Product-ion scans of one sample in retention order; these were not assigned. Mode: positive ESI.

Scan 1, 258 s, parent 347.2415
347.2407:84%; 311.2005:22%; 253.1640:29%; 247.1571:19%; 229.1367:19%; 211.1326:43%; 195.1362:22%; 193.1071:22%; 183.1163:22%; 177.1280:27%; 175.0835:26%; 172.9589:22%; 141.0829:30%; 111.0427:100%

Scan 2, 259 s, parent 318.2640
318.2625:98%; 316.2591:3%; 301.2108:8%; 299.1970:3%; 296.1016:4%; 273.2145:4%; 273.1865:3%; 262.1866:3%; 252.1792:3%; 223.1645:3%; 205.1274:5%; 202.2098:3%; 200.1693:10%; 199.1691:100%

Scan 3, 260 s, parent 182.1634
182.1633:26%; 165.0883:37%; 159.9656:100%; 141.9615:92%; 113.9624:32%; 97.9661:45%; 95.0886:39%

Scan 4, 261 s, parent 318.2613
318.2642:100%; 302.2262:6%; 302.1684:6%; 301.2206:9%; 300.1503:7%; 299.1953:9%; 283.2101:9%; 275.1735:6%; 253.1885:12%; 200.1721:15%; 199.1683:97%; 191.8777:6%; 171.1155:6%; 169.0986:8%

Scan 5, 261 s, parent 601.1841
601.1895:100%; 527.2878:9%; 451.1331:12%; 415.2144:8%; 395.9730:8%; 362.1195:9%; 313.0526:8%; 300.1734:8%; 193.0440:14%; 190.9682:9%; 185.7863:9%; 175.1073:9%; 146.0909:9%; 133.0848:21%

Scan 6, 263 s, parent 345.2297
343.3481:59%; 327.2319:59%; 310.2299:79%; 309.2018:64%; 301.1808:100%; 300.1880:74%; 273.1687:75%; 253.2026:63%; 253.1598:60%; 228.1228:87%; 182.1149:70%; 176.8922:63%; 171.1022:68%; 109.1112:59%

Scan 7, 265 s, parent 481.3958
481.3969:100%; 479.2261:18%; 397.1260:12%; 385.2349:11%; 342.2509:10%; 333.2004:10%; 275.1741:10%; 244.1620:12%; 176.1067:10%; 175.1277:17%; 145.1045:11%; 140.1371:19%; 117.0888:14%; 101.1008:11%

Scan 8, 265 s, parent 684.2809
684.2904:29%; 682.4432:34%; 681.4393:60%; 681.3589:25%; 667.3198:22%; 666.4144:26%; 634.9627:24%; 501.0252:28%; 407.0315:22%; 385.0880:100%; 355.1901:26%; 341.0637:22%; 209.0931:25%; 193.0512:48%

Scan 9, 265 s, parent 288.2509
288.2544:100%; 286.2359:21%; 271.2152:18%; 270.2037:14%; 253.1563:14%; 247.1654:13%; 244.1872:13%; 243.1716:36%; 229.1886:13%; 218.0424:21%; 215.1477:13%; 201.1828:14%; 199.1651:13%; 191.1421:19%

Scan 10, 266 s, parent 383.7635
382.2510:43%; 367.2624:100%; 347.1920:37%; 321.2056:35%; 319.1925:50%; 295.2239:50%; 292.1958:42%; 283.1873:45%; 274.2334:36%; 173.1513:31%; 173.0349:30%; 159.0779:36%; 133.0864:51%; 97.0824:33%

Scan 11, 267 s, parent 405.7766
387.2735:25%; 371.2301:42%; 369.2292:38%; 322.9138:24%; 295.2115:24%; 276.2202:27%; 270.2417:100%; 263.1303:28%; 261.1407:30%; 202.2158:34%; 200.1129:24%; 191.0382:26%; 133.0859:25%; 130.0849:25%

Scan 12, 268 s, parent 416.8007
415.2138:56%; 376.2108:25%; 375.2140:45%; 348.3054:34%; 330.3010:38%; 297.7376:33%; 279.2247:29%; 268.2202:27%; 242.2427:59%; 235.1375:27%; 221.1546:23%; 147.1056:24%; 133.0858:100%; 102.0656:28%

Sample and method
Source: Homo sapiens
Acquired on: maXis
Preparation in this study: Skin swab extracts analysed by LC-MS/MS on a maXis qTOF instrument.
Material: skin swab extract
Study: skin swabs
MassIVE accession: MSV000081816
